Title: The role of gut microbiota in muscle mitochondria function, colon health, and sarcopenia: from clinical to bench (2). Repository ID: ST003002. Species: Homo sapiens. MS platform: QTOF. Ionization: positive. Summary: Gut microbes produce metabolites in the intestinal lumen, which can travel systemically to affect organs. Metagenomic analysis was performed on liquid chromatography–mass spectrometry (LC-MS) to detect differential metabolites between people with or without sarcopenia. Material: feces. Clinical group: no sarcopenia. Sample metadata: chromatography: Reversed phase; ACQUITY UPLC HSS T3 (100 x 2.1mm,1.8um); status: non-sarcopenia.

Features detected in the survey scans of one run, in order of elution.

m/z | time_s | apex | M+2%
281.174 | 384 | 2.7e2 | -
347.182 | 385 | 3.6e2 | -
207.158 | 385 | 3.5e2 | -
406.352 | 386 | 1.0e3 | -
318.227 | 386 | 3.6e2 | -
368.279 | 386 | 3.6e2 | -
334.295 | 386 | 3.1e2 | -
229.138 | 386 | 2.9e2 | -
107.967 | 386 | 3.4e2 | -
181.123 | 387 | 3.6e2 | -
261.101 | 387 | 2.5e2 | -
290.269 | 388 | 6.5e2 | -
267.196 | 388 | 3.8e2 | -
591.317 | 388 | 4.8e2 | -
360.237 | 388 | 3.3e2 | -
187.064 | 388 | 3.1e2 | -
589.300 | 389 | 1.0e3 | -
739.425 | 389 | 6.3e2 | -
367.208 | 389 | 2.9e2 | -
418.211 | 389 | 6.3e2 | -
241.179 | 389 | 5.9e2 | -
223.169 | 389 | 5.0e2 | -
389.293 | 389 | 4.5e2 | -
591.344 | 389 | 3.5e2 | -
485.267 | 391 | 7.1e2 | -
587.285 | 392 | 1.2e3 | -
130.159 | 392 | 3.6e2 | -
263.162 | 392 | 5.0e2 | -
272.259 | 393 | 2.6e2 | -
412.320 | 393 | 1.2e3 | -
302.215 | 393 | 3.5e2 | -
456.331 | 394 | 7.0e2 | -
209.154 | 394 | 2.9e2 | -
230.248 | 395 | 4.8e2 | -
472.341 | 395 | 4.7e2 | -
343.295 | 395 | 9.3e2 | -
488.335 | 395 | 4.0e2 | -
240.987 | 396 | 3.1e2 | -
107.070 | 396 | 2.9e2 | -
95.086 | 396 | 6.8e2 | -
408.155 | 397 | 6.0e2 | -
81.070 | 397 | 5.8e2 | -
313.237 | 397 | 3.3e2 | -
360.237 | 397 | 2.9e2 | -
211.169 | 397 | 7.2e2 | -
344.279 | 397 | 6.3e2 | -
423.322 | 397 | 4.2e2 | -
109.101 | 398 | 6.4e2 | -
305.172 | 398 | 3.5e2 | -
266.151 | 398 | 3.5e2 | -
193.159 | 398 | 6.3e2 | -
175.148 | 398 | 6.2e2 | -
279.093 | 398 | 4.9e2 | -
187.064 | 399 | 2.9e2 | -
281.173 | 399 | 2.6e2 | -
365.193 | 400 | 3.8e2 | -
158.154 | 401 | 7.8e2 | -
426.300 | 402 | 1.3e3 | -
267.195 | 402 | 3.0e2 | -
444.309 | 402 | 4.2e2 | -
442.353 | 403 | 3.1e2 | -
94.041 | 404 | 5.1e2 | -
364.269 | 404 | 3.3e2 | -
283.190 | 404 | 3.3e2 | -
368.279 | 406 | 1.1e3 | -
589.299 | 406 | 6.5e2 | -
362.326 | 406 | 2.5e2 | -
472.341 | 406 | 7.1e2 | -
453.277 | 407 | 9.0e2 | -
388.302 | 407 | 5.6e2 | -
80.948 | 407 | 3.0e2 | -
209.154 | 407 | 3.0e2 | -
325.199 | 407 | 2.8e2 | -
492.331 | 408 | 5.4e2 | -
344.279 | 408 | 1.3e3 | -
392.276 | 408 | 6.5e2 | -
237.184 | 409 | 2.5e2 | -
295.227 | 410 | 1.1e3 | -
369.224 | 410 | 3.9e2 | -
347.182 | 410 | 3.4e2 | -
353.229 | 411 | 6.1e2 | -
585.269 | 412 | 6.4e2 | -
97.065 | 412 | 5.1e2 | -
109.065 | 412 | 4.1e2 | -
225.148 | 412 | 3.6e2 | -
699.282 | 413 | 5.0e2 | -
229.141 | 413 | 3.5e2 | -
442.351 | 414 | 5.4e2 | -
277.178 | 414 | 4.8e2 | -
255.195 | 414 | 4.0e2 | -
368.279 | 415 | 4.5e2 | -
453.277 | 415 | 8.7e2 | -
655.275 | 416 | 4.5e2 | -
405.348 | 416 | 4.2e2 | -
107.070 | 417 | 3.6e2 | -
207.159 | 417 | 2.9e2 | -
426.299 | 418 | 3.9e2 | -
335.219 | 418 | 7.5e2 | -
281.092 | 419 | 5.7e2 | -
187.064 | 419 | 3.0e2 | -
283.190 | 419 | 3.4e2 | -
240.987 | 420 | 3.5e2 | -
328.248 | 421 | 9.7e2 | -
369.224 | 421 | 4.7e2 | -
527.383 | 421 | 4.2e2 | -
364.269 | 421 | 3.7e2 | -
360.237 | 421 | 2.3e2 | -
365.193 | 422 | 2.4e2 | -
422.171 | 423 | 1.3e3 | -
417.354 | 423 | 3.1e2 | -
95.085 | 423 | 3.0e2 | -
281.247 | 423 | 4.8e2 | -
655.275 | 424 | 3.6e2 | -
287.175 | 426 | 4.7e2 | -
344.242 | 426 | 3.1e2 | -
189.091 | 426 | 1.2e3 | -
221.153 | 426 | 4.4e2 | -
267.159 | 427 | 1.3e3 | -
137.060 | 427 | 6.3e2 | -
299.221 | 427 | 5.3e2 | -
85.029 | 427 | 4.2e2 | -
277.177 | 427 | 2.9e2 | -
293.210 | 428 | 1.3e3 | -
346.258 | 428 | 1.3e3 | -
311.221 | 428 | 1.0e3 | -
329.232 | 428 | 6.9e2 | -
367.188 | 428 | 3.0e2 | -
89.060 | 429 | 4.2e2 | -
591.316 | 429 | 1.1e3 | -
275.200 | 430 | 3.1e2 | -
414.320 | 431 | 4.7e2 | -
253.216 | 431 | 6.6e2 | -
130.159 | 431 | 5.3e2 | -
455.293 | 433 | 1.0e3 | -
95.085 | 433 | 2.8e2 | -
223.169 | 433 | 3.4e2 | -
417.336 | 434 | 5.9e2 | -
288.289 | 435 | 3.8e2 | -
281.174 | 435 | 3.3e2 | -
107.070 | 436 | 2.9e2 | -
321.167 | 436 | 4.7e2 | -
333.203 | 437 | 1.2e3 | -
258.279 | 437 | 7.7e2 | -
319.165 | 438 | 5.5e2 | -
240.987 | 438 | 3.4e2 | -
321.242 | 439 | 7.4e2 | -
277.176 | 439 | 2.6e2 | -
438.321 | 439 | 9.2e2 | -
390.357 | 439 | 9.1e2 | -
369.347 | 439 | 6.4e2 | -
361.235 | 439 | 4.4e2 | -
237.184 | 439 | 2.8e2 | -
275.200 | 439 | 2.5e2 | -
80.948 | 440 | 3.0e2 | -
286.238 | 440 | 4.1e2 | -
119.085 | 441 | 8.2e2 | -
337.235 | 441 | 1.2e3 | -
432.238 | 441 | 1.1e3 | -
444.368 | 441 | 1.1e3 | -
453.167 | 441 | 9.4e2 | -
460.269 | 441 | 3.6e2 | -
261.101 | 441 | 3.3e2 | -
315.253 | 442 | 9.1e2 | -
307.190 | 442 | 8.2e2 | -
297.242 | 442 | 5.8e2 | -
329.172 | 442 | 5.5e2 | -
414.321 | 442 | 1.1e3 | -
279.232 | 442 | 5.2e2 | -
229.141 | 445 | 3.1e2 | -
237.184 | 445 | 2.7e2 | -
439.330 | 445 | 3.7e2 | -
327.008 | 445 | 3.4e2 | -
107.070 | 445 | 3.4e2 | -
329.004 | 446 | 4.1e2 | -
440.336 | 447 | 4.3e2 | -
364.270 | 447 | 3.4e2 | -
417.335 | 447 | 3.0e2 | -
291.193 | 448 | 1.0e3 | -
319.225 | 449 | 2.7e2 | -
353.230 | 450 | 3.2e2 | -
251.201 | 450 | 6.7e2 | -
581.239 | 450 | 6.6e2 | -
281.247 | 450 | 5.4e2 | -
436.227 | 451 | 6.5e2 | -
80.948 | 453 | 2.9e2 | -
768.535 | 455 | 1.2e3 | -
421.317 | 455 | 1.1e3 | -
474.227 | 455 | 6.4e2 | -
407.301 | 455 | 6.1e2 | -
434.312 | 455 | 3.8e2 | -
415.320 | 456 | 6.2e2 | -
455.312 | 456 | 4.2e2 | -
583.253 | 457 | 5.7e2 | -
584.259 | 457 | 3.8e2 | -
309.205 | 457 | 4.4e2 | -
346.258 | 458 | 5.5e2 | -
337.236 | 458 | 4.0e2 | -
269.211 | 458 | 1.1e3 | -
321.241 | 459 | 8.3e2 | -
355.263 | 459 | 6.4e2 | -
429.239 | 459 | 4.4e2 | -
95.086 | 459 | 3.3e2 | -
81.070 | 459 | 2.8e2 | -
364.269 | 460 | 3.4e2 | -
581.237 | 460 | 4.5e2 | -
286.238 | 460 | 3.0e2 | -
377.072 | 460 | 2.9e2 | -
279.231 | 460 | 2.8e2 | -
417.337 | 461 | 3.3e2 | -
384.310 | 461 | 4.1e2 | -
91.055 | 463 | 1.3e3 | -
473.264 | 463 | 1.0e3 | -
446.254 | 464 | 1.0e3 | -
846.439 | 464 | 8.4e2 | -
867.367 | 464 | 4.7e2 | -
107.086 | 464 | 8.9e2 | -
397.200 | 464 | 4.7e2 | -
515.276 | 464 | 3.3e2 | -
295.117 | 465 | 6.5e2 | -
240.987 | 465 | 2.8e2 | -
82.999 | 465 | 2.5e2 | -
447.257 | 465 | 3.2e2 | -
420.340 | 465 | 2.9e2 | -
89.060 | 466 | 3.3e2 | -
394.294 | 466 | 7.9e2 | -
372.311 | 466 | 4.2e2 | -
490.352 | 467 | 1.2e3 | -
303.310 | 467 | 2.8e2 | -
377.072 | 468 | 5.2e2 | -
346.258 | 468 | 5.2e2 | -
328.248 | 468 | 4.9e2 | -
251.201 | 469 | 6.9e2 | -
311.221 | 469 | 5.1e2 | -
80.948 | 469 | 2.8e2 | -
309.205 | 470 | 5.0e2 | -
357.279 | 470 | 3.9e2 | -
81.070 | 471 | 2.6e2 | -
95.085 | 472 | 2.5e2 | -
229.141 | 472 | 3.6e2 | -
240.987 | 473 | 3.1e2 | -
346.331 | 473 | 3.1e2 | -
304.299 | 474 | 4.6e2 | -
396.310 | 474 | 4.5e2 | -
454.349 | 474 | 2.6e2 | -
351.214 | 475 | 9.1e2 | -
262.981 | 475 | 7.3e2 | -
453.167 | 477 | 8.0e2 | -
119.085 | 478 | 8.5e2 | -
80.948 | 478 | 4.1e2 | -
478.197 | 479 | 5.5e2 | -
462.258 | 480 | 6.2e2 | -
379.245 | 481 | 1.2e3 | -
442.352 | 481 | 5.5e2 | -
303.232 | 481 | 2.7e2 | -
397.307 | 482 | 3.1e2 | -
377.209 | 483 | 8.4e2 | -
104.993 | 483 | 8.7e2 | -
423.362 | 484 | 1.1e3 | -
386.326 | 484 | 1.1e3 | -
441.372 | 484 | 1.3e3 | -
459.383 | 484 | 5.8e2 | -
398.326 | 485 | 1.1e3 | -
432.238 | 486 | 1.0e3 | -
453.167 | 486 | 6.7e2 | -
119.085 | 486 | 6.3e2 | -
158.997 | 486 | 4.6e2 | -
546.324 | 486 | 2.6e2 | -
349.199 | 487 | 7.6e2 | -
277.180 | 487 | 7.4e2 | -
464.319 | 488 | 7.5e2 | -
462.259 | 489 | 5.2e2 | -
229.141 | 491 | 3.1e2 | -
80.948 | 491 | 3.4e2 | -
320.229 | 492 | 3.4e2 | -
240.987 | 493 | 3.1e2 | -
82.998 | 493 | 2.9e2 | -
207.159 | 494 | 2.7e2 | -
346.258 | 495 | 3.7e2 | -
418.389 | 496 | 7.5e2 | -
340.257 | 496 | 5.4e2 | -
411.214 | 496 | 4.7e2 | -
823.541 | 497 | 8.2e2 | -
410.326 | 497 | 6.3e2 | -
500.258 | 498 | 1.4e3 | -
865.530 | 498 | 9.9e2 | 46
767.578 | 498 | 6.8e2 | -
431.254 | 498 | 6.2e2 | -
473.240 | 498 | 3.6e2 | -
424.281 | 499 | 3.5e2 | -
81.070 | 499 | 3.1e2 | -
408.310 | 500 | 8.0e2 | -
413.265 | 500 | 4.7e2 | -
251.201 | 500 | 4.4e2 | -
852.623 | 500 | 1.1e3 | -
455.313 | 500 | 8.0e2 | -
269.212 | 500 | 2.9e2 | -
424.342 | 501 | 8.6e2 | -
476.305 | 501 | 1.2e3 | -
520.340 | 502 | 3.0e2 | -
281.247 | 503 | 1.2e3 | -
314.269 | 503 | 1.0e3 | -
462.266 | 503 | 8.5e2 | -
398.326 | 503 | 5.4e2 | -
482.404 | 504 | 2.5e2 | -
267.158 | 505 | 3.5e2 | -
256.964 | 505 | 9.7e2 | -
391.245 | 505 | 3.1e2 | -
289.140 | 506 | 4.6e2 | -
240.987 | 507 | 3.7e2 | -
338.968 | 508 | 4.3e2 | -
517.348 | 508 | 2.4e2 | -
424.282 | 508 | 4.6e2 | -
356.352 | 509 | 1.3e3 | -
89.060 | 509 | 3.5e2 | -
385.343 | 509 | 2.9e2 | -
186.119 | 509 | 2.7e2 | -
454.293 | 510 | 3.8e2 | -
414.236 | 510 | 3.6e2 | -
392.254 | 510 | 7.8e2 | -
158.964 | 510 | 2.5e2 | -
415.211 | 511 | 1.1e3 | -
180.978 | 511 | 1.4e3 | -
437.193 | 511 | 8.7e2 | -
80.948 | 512 | 4.2e2 | -
262.981 | 513 | 7.1e2 | -
298.246 | 513 | 4.0e2 | -
207.158 | 513 | 3.9e2 | -
431.315 | 514 | 4.2e2 | -
351.214 | 514 | 4.9e2 | -
240.987 | 514 | 2.6e2 | -
325.237 | 515 | 5.3e2 | -
229.140 | 515 | 3.7e2 | -
336.194 | 515 | 1.2e3 | -
347.220 | 515 | 4.6e2 | -
157.974 | 516 | 5.9e2 | -
322.245 | 516 | 4.0e2 | -
320.228 | 516 | 4.0e2 | -
249.148 | 517 | 1.4e3 | -
330.227 | 517 | 6.9e2 | -
245.151 | 518 | 1.1e3 | -
439.356 | 518 | 4.2e2 | -
445.331 | 518 | 4.1e2 | -
410.305 | 518 | 3.7e2 | -
346.258 | 518 | 3.2e2 | -
332.279 | 520 | 4.4e2 | -
337.235 | 521 | 9.7e2 | -
476.274 | 521 | 1.1e3 | -
444.368 | 521 | 5.2e2 | -
467.362 | 522 | 4.6e2 | -
338.967 | 522 | 2.8e2 | -
400.342 | 524 | 7.6e2 | -
309.205 | 524 | 3.3e2 | -
104.993 | 524 | 1.0e3 | -
496.339 | 526 | 6.9e2 | -
600.415 | 526 | 7.3e2 | -
472.340 | 526 | 3.9e2 | -
311.222 | 527 | 3.3e2 | -
501.354 | 528 | 4.2e2 | -
158.964 | 529 | 3.5e2 | -
291.194 | 530 | 3.1e2 | -
335.219 | 531 | 5.1e2 | -
369.263 | 533 | 4.1e2 | -
80.948 | 534 | 4.6e2 | -
443.351 | 534 | 3.8e2 | -
280.234 | 534 | 2.8e2 | -
296.258 | 534 | 5.0e2 | -
229.141 | 535 | 4.0e2 | -
94.041 | 535 | 4.1e2 | -
400.342 | 537 | 5.6e2 | -
422.324 | 537 | 5.3e2 | -
312.253 | 537 | 3.3e2 | -
426.357 | 538 | 8.8e2 | -
425.341 | 538 | 3.5e2 | -
158.964 | 539 | 3.8e2 | -
480.307 | 539 | 3.8e2 | -
328.247 | 539 | 2.5e2 | -
282.279 | 540 | 4.7e2 | -
427.361 | 540 | 2.8e2 | -
361.234 | 541 | 6.3e2 | -
349.273 | 541 | 5.1e2 | -
389.266 | 541 | 1.3e3 | -
438.297 | 542 | 7.8e2 | -
581.274 | 542 | 4.4e2 | -
452.321 | 543 | 5.5e2 | -
207.159 | 543 | 3.2e2 | -
293.210 | 545 | 5.3e2 | -
393.261 | 545 | 4.8e2 | -
457.277 | 545 | 5.2e2 | -
339.191 | 546 | 2.9e2 | -
277.215 | 547 | 4.6e2 | -
390.336 | 548 | 3.3e2 | -
570.915 | 548 | 3.2e2 | -
317.209 | 549 | 4.7e2 | -
312.253 | 549 | 3.3e2 | -
420.308 | 552 | 5.6e2 | -
358.368 | 552 | 9.8e2 | -
398.326 | 552 | 4.6e2 | -
337.205 | 554 | 6.2e2 | -
423.271 | 555 | 8.8e2 | -
277.216 | 555 | 4.9e2 | -
